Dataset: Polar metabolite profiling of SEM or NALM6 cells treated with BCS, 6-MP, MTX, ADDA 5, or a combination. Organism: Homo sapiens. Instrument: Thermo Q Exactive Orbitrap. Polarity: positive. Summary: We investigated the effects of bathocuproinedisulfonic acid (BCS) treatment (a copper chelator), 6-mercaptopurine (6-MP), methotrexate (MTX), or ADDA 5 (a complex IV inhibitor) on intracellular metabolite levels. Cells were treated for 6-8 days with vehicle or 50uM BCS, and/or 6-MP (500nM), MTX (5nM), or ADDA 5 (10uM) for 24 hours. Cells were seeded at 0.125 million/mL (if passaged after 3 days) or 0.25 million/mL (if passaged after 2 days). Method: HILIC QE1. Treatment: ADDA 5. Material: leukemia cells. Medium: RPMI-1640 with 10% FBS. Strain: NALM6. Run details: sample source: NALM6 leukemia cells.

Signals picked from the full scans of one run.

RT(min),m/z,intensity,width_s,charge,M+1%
2.12,544.338,8.1e5,11,-,-
2.14,74.096,3.4e6,18,-,-
2.14,228.195,3.1e6,16,1,16
2.14,496.339,3.0e6,13,1,28
2.14,212.164,2.7e6,8,-,-
2.14,370.249,2.4e6,21,1,24
2.14,380.036,1.4e6,8,-,-
2.14,230.174,1.3e6,8,-,-
2.14,520.331,1.2e6,8,-,-
2.14,564.357,1.0e6,10,-,-
2.14,295.211,8.5e5,8,-,-
2.17,348.064,9.5e6,8,1,18
2.17,370.254,2.6e6,13,1,21
2.17,251.184,2.4e6,8,1,16
2.17,101.071,8.3e5,95,-,-
2.20,370.273,3.5e8,21,1,26
2.20,432.279,3.2e6,8,-,-
2.20,125.084,2.2e6,10,-,-
2.20,476.306,2.0e6,8,1,20
2.20,81.045,1.3e6,11,-,-
2.20,124.082,1.1e6,13,-,-
2.20,384.252,8.7e5,21,1,25
2.22,388.253,3.5e6,6,-,-
2.22,432.085,3.2e6,6,1,22
2.22,460.080,2.6e6,8,1,20
2.22,386.268,2.6e6,19,1,27
2.22,222.031,1.1e6,6,-,-
2.22,219.056,8.9e5,8,-,-
2.25,344.227,4.9e6,6,1,15
2.25,336.064,3.9e6,14,-,-
2.25,283.174,3.5e6,5,-,-
2.25,300.201,3.3e6,5,1,15
2.25,398.046,2.6e6,13,1,17
2.25,327.200,1.6e6,6,-,-
2.25,100.063,1.5e6,11,-,-
2.25,431.036,1.3e6,16,-,-
2.25,111.066,9.0e5,18,-,-
2.28,289.066,3.5e6,10,1,8
2.28,273.071,2.2e6,10,-,-
2.30,298.103,9.8e5,8,-,-
2.30,311.048,8.0e5,10,-,-
2.33,239.061,1.2e6,14,-,-
2.36,239.148,5.1e6,11,1,12
2.36,133.076,1.8e6,16,-,-
2.36,241.081,1.2e6,18,-,-
2.36,323.087,1.0e6,18,1,18
2.36,239.056,1.0e6,10,-,-
2.36,239.053,8.6e5,14,-,-
2.38,239.065,1.4e8,16,1,11
2.38,195.076,1.1e7,14,1,9
2.38,368.258,7.0e6,19,1,27
2.38,325.102,4.9e6,11,1,20
2.38,238.082,4.5e6,11,1,8
2.38,212.094,2.3e6,26,1,9
2.38,177.065,1.9e6,14,-,-
2.38,250.118,1.6e6,21,-,-
2.38,402.263,1.2e6,22,-,-
2.38,256.175,1.1e6,10,-,-
2.38,151.086,1.1e6,16,-,-
2.38,171.112,8.3e5,59,-,-
2.41,125.084,2.5e6,5,-,-
2.41,99.079,2.1e6,6,-,-
2.41,123.079,1.9e6,8,-,-
2.41,124.093,1.1e6,6,-,-
2.44,192.159,5.9e6,16,1,11
2.46,366.075,1.9e7,21,1,14
2.46,195.122,5.7e6,16,1,8
2.46,294.053,3.5e6,21,1,13
2.46,121.076,2.2e6,13,-,-
2.46,388.056,1.4e6,19,-,-
2.52,167.081,1.3e8,6,-,-
2.52,137.071,8.9e6,16,1,7
2.54,124.082,1.1e6,8,-,-
2.54,168.088,8.3e5,16,-,-
2.60,167.081,2.6e8,8,1,8
2.60,149.071,2.4e7,13,1,8
2.60,121.076,1.1e7,10,1,7
2.60,355.113,5.2e6,16,1,15
2.60,136.063,3.2e6,11,1,8
2.60,341.141,2.7e6,8,1,17
2.60,217.081,1.9e6,13,-,-
2.60,168.078,1.8e6,13,-,-
2.60,190.097,1.8e6,11,-,-
2.60,114.091,1.7e6,14,-,-
2.60,377.095,1.5e6,14,1,17
2.60,201.086,1.3e6,13,-,-
2.60,340.113,8.3e5,34,-,-
2.62,269.099,4.5e6,58,1,18
2.62,74.096,3.1e6,53,1,6
2.62,280.136,2.9e6,38,-,-
2.62,118.086,2.3e6,50,-,-
2.62,296.131,2.3e6,50,-,-
2.62,251.102,2.3e6,14,1,16
2.62,212.055,2.2e6,21,1,11
2.62,417.020,2.0e6,18,1,21
2.62,355.004,1.6e6,19,1,17
2.62,396.085,1.5e6,21,1,16
2.62,227.066,1.4e6,26,1,13
2.62,120.068,1.3e6,10,-,-
2.62,167.088,1.3e6,11,-,-
2.62,183.076,1.2e6,26,-,-
2.62,547.058,1.2e6,35,1,23
2.62,279.097,1.2e6,26,1,31
2.62,460.203,9.8e5,56,1,45
2.62,377.166,9.5e5,56,-,-
2.62,208.133,8.3e5,11,-,-
2.65,169.097,2.7e6,16,1,10
2.65,125.071,2.0e6,14,-,-
2.65,358.367,8.6e5,38,1,18
2.68,123.079,1.8e6,6,-,-
2.68,124.082,1.6e6,18,-,-
2.71,151.096,2.1e6,13,-,-
2.73,298.096,3.5e6,16,1,11
2.73,197.092,3.2e6,21,1,12
2.76,124.091,1.4e6,10,-,-
2.76,83.060,1.3e6,24,-,-
2.79,155.081,9.9e6,6,-,-
2.81,95.060,2.2e6,10,-,-
2.81,256.092,9.4e5,16,-,-
2.81,124.063,8.0e5,16,-,-
2.84,111.055,1.4e6,13,-,-
2.87,155.081,2.5e7,6,1,8
2.87,243.097,1.4e6,18,1,13
2.89,79.021,1.7e7,5,-,-
2.92,466.907,1.7e6,21,1,15
2.92,279.058,1.5e6,18,1,10
2.92,186.076,1.1e6,21,-,-
2.92,878.876,8.8e5,18,-,-
2.92,325.102,8.7e5,19,-,-
2.92,474.009,8.0e5,21,-,-
2.94,124.087,2.3e8,14,1,7
2.97,79.021,4.6e7,8,1,2
2.97,98.071,7.2e6,10,-,-
2.97,124.082,1.6e6,10,-,-
2.97,99.079,1.4e6,10,-,-
2.97,85.039,9.1e5,14,-,-
2.97,153.077,8.4e5,13,-,-
3.00,123.055,3.7e6,11,1,6
3.00,81.045,8.5e5,75,-,-
3.00,482.904,8.3e5,21,-,-
3.03,79.021,3.9e7,11,1,3
3.03,450.932,4.9e6,19,1,17
3.03,313.102,4.8e6,13,1,17
3.03,335.105,3.3e6,27,1,17
3.03,111.091,2.4e6,29,1,11
3.03,353.116,1.3e6,21,1,13
3.03,232.081,1.2e6,18,-,-
3.03,382.069,1.1e6,22,1,13
3.03,470.031,1.1e6,34,1,22
3.03,192.086,8.1e5,11,-,-
3.05,477.949,5.3e6,21,1,17
3.05,83.060,4.0e6,11,1,4
3.05,232.154,2.0e6,14,1,17
3.05,873.920,1.8e6,13,1,36
3.05,373.123,8.7e5,16,-,-
3.08,445.977,7.6e7,40,1,16
3.08,257.076,7.4e7,40,1,11
3.08,213.086,4.2e6,41,1,12
3.08,220.117,4.1e6,54,1,11
3.08,195.076,2.3e6,51,1,9
3.08,410.940,1.6e6,17,1,15
3.08,168.065,9.5e5,18,-,-
3.13,185.099,8.8e5,16,-,-
3.18,120.068,1.8e6,14,1,7
3.18,185.083,1.2e6,16,-,-
3.18,139.086,9.2e5,16,-,-
3.21,185.092,2.1e8,14,1,9
3.21,167.081,2.7e7,17,1,9
3.21,149.071,1.2e7,16,1,7
3.21,113.071,2.8e6,8,-,-
3.21,438.059,2.1e6,57,1,20
3.21,121.076,2.0e6,19,-,-
3.21,111.091,1.9e6,10,-,-
3.21,186.089,1.4e6,14,-,-
3.24,124.091,1.1e6,21,-,-
3.29,125.090,1.2e7,35,1,3
3.29,100.063,2.1e6,6,-,-
3.29,99.079,1.9e6,11,-,-
3.29,124.082,1.2e6,17,-,-
3.29,85.039,1.0e6,13,-,-
3.34,142.049,1.5e6,17,-,-
3.37,98.071,6.6e6,8,-,-
3.37,170.081,3.9e6,13,1,9
3.37,166.097,3.8e6,30,-,-
3.37,359.108,2.3e6,16,1,11
3.37,152.070,8.1e5,11,-,-
3.40,113.071,7.3e7,14,1,6
3.42,95.060,4.4e6,14,-,-
3.42,74.096,1.4e6,52,-,-
3.48,343.113,1.1e7,19,1,13
3.48,174.076,2.1e6,30,1,7
3.48,171.076,1.8e6,19,1,7
3.48,127.086,1.3e6,16,-,-
3.48,168.065,1.0e6,16,-,-
3.48,257.071,8.8e5,10,-,-
3.50,215.102,1.8e7,22,1,10
3.55,253.104,2.0e6,142,-,-
3.55,814.932,1.5e6,65,1,36
3.55,123.079,1.0e6,29,-,-
3.55,100.063,9.4e5,16,-,-
3.58,180.086,3.5e6,21,1,8
3.58,304.299,1.5e6,30,1,22
3.58,301.102,1.5e6,19,1,14
3.58,125.084,1.4e6,11,-,-
3.63,232.081,8.2e6,14,1,9
3.69,172.060,2.8e6,17,1,8
3.71,104.070,1.5e6,22,-,-
3.77,176.113,1.2e7,10,-,-
3.82,143.081,1.0e7,16,1,7
3.85,136.061,3.3e7,14,1,6
3.85,176.113,1.4e7,19,-,-
3.85,166.086,6.9e6,27,1,8
3.85,129.104,6.0e6,29,-,-
3.85,120.080,5.0e6,27,1,9
3.85,241.027,4.9e6,89,1,9
3.85,172.106,1.5e6,29,-,-
3.85,175.110,1.2e6,27,-,-
3.85,125.071,9.2e5,60,-,-
3.90,204.086,1.3e6,21,1,7
3.90,126.101,1.0e6,27,-,-
3.93,117.085,5.5e6,16,1,4
3.93,180.065,3.7e6,22,1,11
4.01,289.055,4.0e6,22,1,12
4.01,123.079,8.9e5,16,-,-
4.03,156.065,1.5e6,16,1,7
4.03,192.086,1.0e6,21,1,9
4.11,98.071,5.5e6,16,-,-
4.11,157.060,1.2e6,53,-,-
4.16,201.086,1.1e7,27,1,8
4.16,139.119,2.7e6,6,-,-
4.16,184.060,1.5e6,21,1,7
4.16,278.086,1.2e6,18,1,14
4.22,414.005,6.3e7,75,-,-
4.22,809.977,7.3e6,65,1,37
4.22,416.000,5.0e6,75,-,-
4.22,183.076,2.2e6,21,-,-
4.30,255.043,5.2e6,43,1,13
4.30,364.989,2.0e6,37,1,26
4.30,168.011,1.6e6,72,1,8
4.30,120.065,1.3e6,13,1,6
4.30,336.023,1.3e6,61,-,-
4.30,367.005,9.4e5,21,1,9
4.35,148.060,5.5e6,30,1,6
4.38,186.076,2.3e7,13,1,9
4.38,173.092,1.2e7,11,1,7
4.38,139.119,9.3e6,29,-,-
4.38,168.065,6.4e6,11,1,10
4.38,138.055,1.8e6,14,1,8
4.40,132.102,1.0e7,27,-,-
4.40,123.079,1.4e6,6,-,-
4.40,202.070,1.2e6,27,-,-
4.40,125.084,9.0e5,19,-,-
4.48,173.092,1.1e7,6,-,-
4.54,275.123,1.1e6,51,1,15
4.56,111.055,3.0e6,19,1,7
4.59,129.065,1.5e6,21,1,7
4.64,415.008,9.9e6,65,-,-
4.64,378.968,1.1e6,75,-,-
4.67,438.059,1.6e7,10,1,18
4.67,415.097,8.3e6,10,1,18
4.67,171.076,1.3e6,10,-,-
4.67,398.976,9.6e5,8,-,-
4.70,287.087,2.7e6,11,1,12
4.70,245.076,1.2e6,10,-,-
4.70,285.071,1.1e6,10,1,10
4.75,139.119,1.6e7,11,-,-
4.75,86.096,6.6e6,18,1,5
4.75,92.110,3.6e6,16,-,-
4.75,337.030,3.3e6,67,1,17
4.75,133.105,1.3e6,14,-,-
4.77,104.070,1.9e6,16,-,-
4.77,418.960,1.7e6,102,1,14
4.80,118.086,1.1e7,18,1,5
4.83,231.097,3.8e6,24,1,10
4.83,192.086,2.4e6,27,-,-
4.83,245.065,1.2e6,26,-,-
4.85,98.071,6.2e6,21,1,4
4.85,99.079,9.8e5,18,-,-
4.88,124.087,1.4e8,18,1,6
4.88,125.084,1.5e6,16,-,-
4.91,156.072,1.1e7,8,-,-
4.91,158.044,4.2e6,19,1,7
4.91,263.076,2.1e6,26,-,-
4.91,112.050,2.0e6,16,1,6
4.91,130.159,8.9e5,34,-,-
4.93,127.061,9.6e6,19,1,4
4.93,88.075,1.9e6,16,-,-
5.01,150.058,4.9e6,19,1,6
5.04,156.072,1.2e7,14,-,-
5.04,138.048,4.3e6,21,-,-
5.04,250.092,3.5e6,38,1,10
5.04,214.071,2.1e6,29,1,12
5.04,133.031,8.6e5,19,-,-
5.07,203.102,8.5e6,27,1,9
5.07,196.060,7.5e6,24,1,10
5.07,188.070,2.7e6,19,1,11
5.07,199.107,1.9e6,21,-,-
5.07,216.134,1.4e6,19,-,-
5.15,198.076,1.8e6,21,1,10
5.15,99.079,1.1e6,6,-,-
5.15,100.063,9.2e5,6,-,-
5.15,180.065,8.7e5,22,-,-
5.17,216.086,2.2e7,21,1,10
5.17,138.055,1.5e6,22,1,8
5.39,90.055,1.3e6,32,-,-
5.39,380.090,8.4e5,27,1,24
5.42,141.066,5.1e6,19,1,7
5.42,159.076,3.3e6,18,1,6
5.50,102.055,1.2e7,34,1,4
5.50,262.092,1.0e6,45,1,11
5.63,152.056,2.3e6,18,1,6
5.63,222.097,1.7e6,50,1,8
5.63,182.190,1.7e6,34,1,12
5.63,125.084,8.3e5,8,-,-
5.71,124.099,2.7e6,18,-,-
5.76,233.076,1.2e6,29,-,-
5.79,158.154,4.1e6,67,-,-
5.84,122.084,4.9e6,6,-,-
5.84,117.074,2.1e6,8,-,-
5.87,178.122,2.2e6,32,1,12
5.95,158.154,4.2e6,48,1,11
5.98,124.087,8.2e7,30,-,-
5.98,273.071,1.5e6,10,-,-
6.00,229.081,1.2e7,13,1,10
6.00,157.060,8.8e6,13,1,6
6.00,257.076,5.5e6,14,1,8
6.00,282.083,5.4e6,13,1,10
6.00,275.087,4.1e6,13,1,12
6.00,139.050,3.5e6,13,1,9
6.00,276.071,1.8e6,14,1,12
6.00,454.054,1.4e6,13,1,18
6.00,306.081,1.1e6,14,-,-
6.00,127.050,1.1e6,14,-,-
6.00,258.060,9.9e5,14,-,-
6.00,289.102,8.6e5,14,-,-
6.03,84.044,1.6e6,19,-,-
6.03,538.003,1.4e6,13,-,-
6.03,219.097,1.1e6,14,-,-
6.09,120.065,6.2e7,16,1,4
6.09,102.055,5.7e6,8,-,-
6.09,382.134,9.9e5,19,1,17
6.09,103.039,9.9e5,16,-,-
6.09,316.065,8.3e5,13,-,-
6.11,116.070,9.9e7,19,1,6
6.11,122.084,1.3e7,18,-,-
6.11,217.081,2.6e6,13,1,10
6.11,303.082,2.5e6,13,1,15
6.11,378.139,2.3e6,14,1,18
6.11,430.091,2.2e6,13,1,25
6.11,70.065,1.9e6,19,-,-
6.11,304.066,1.3e6,29,1,12
6.11,187.071,1.2e6,21,-,-
6.11,377.118,1.0e6,6,-,-
6.11,201.086,1.0e6,32,-,-
6.11,231.097,1.0e6,29,-,-
6.11,115.039,9.0e5,22,-,-
6.11,164.055,8.5e5,32,-,-
6.14,263.075,1.2e7,22,1,11
6.14,245.065,5.0e6,21,1,12
6.14,156.029,1.4e6,26,-,-
6.25,192.108,1.1e7,19,-,-
6.25,182.081,5.8e6,21,1,10
6.25,145.099,3.3e6,19,-,-
6.25,174.084,2.3e6,19,-,-
6.25,136.075,1.9e6,21,1,7
6.25,188.101,1.1e6,19,-,-
6.27,274.103,2.5e6,22,-,-
6.27,165.054,1.6e6,21,-,-
6.30,247.092,4.9e6,22,1,9
6.30,256.092,4.2e6,26,1,12
6.30,191.102,2.0e6,32,-,-
6.33,98.071,7.6e6,93,-,-
6.33,192.086,2.3e6,27,1,8
6.33,259.092,9.8e5,16,-,-
6.35,250.091,3.6e6,59,1,11
6.35,232.081,3.3e6,19,1,9
6.35,433.090,2.5e6,24,1,18
6.38,249.107,3.5e6,16,1,11
6.38,162.112,3.5e6,19,1,8
6.38,261.107,3.1e6,16,1,12
6.38,415.080,2.5e6,45,1,18
6.38,171.076,2.4e6,18,1,9
6.38,292.102,1.6e6,35,1,12
6.38,359.108,8.3e5,18,-,-
6.41,189.086,7.1e6,18,1,9
6.41,322.076,1.1e6,42,1,16
6.41,208.045,1.0e6,30,-,-
6.43,329.061,1.9e6,14,1,15
6.49,230.027,2.0e6,71,-,-
6.49,234.097,1.2e6,27,1,9
6.49,202.070,1.2e6,43,-,-
6.49,190.034,9.0e5,47,-,-
6.51,166.053,5.1e6,14,1,5
6.51,172.067,1.9e6,16,-,-
6.62,167.045,8.0e6,8,-,-
6.62,278.086,2.1e6,27,1,12
6.62,141.065,1.1e6,35,-,-
6.65,225.048,1.0e6,16,-,-
6.67,125.084,2.0e6,5,-,-
6.67,124.091,1.3e6,6,-,-
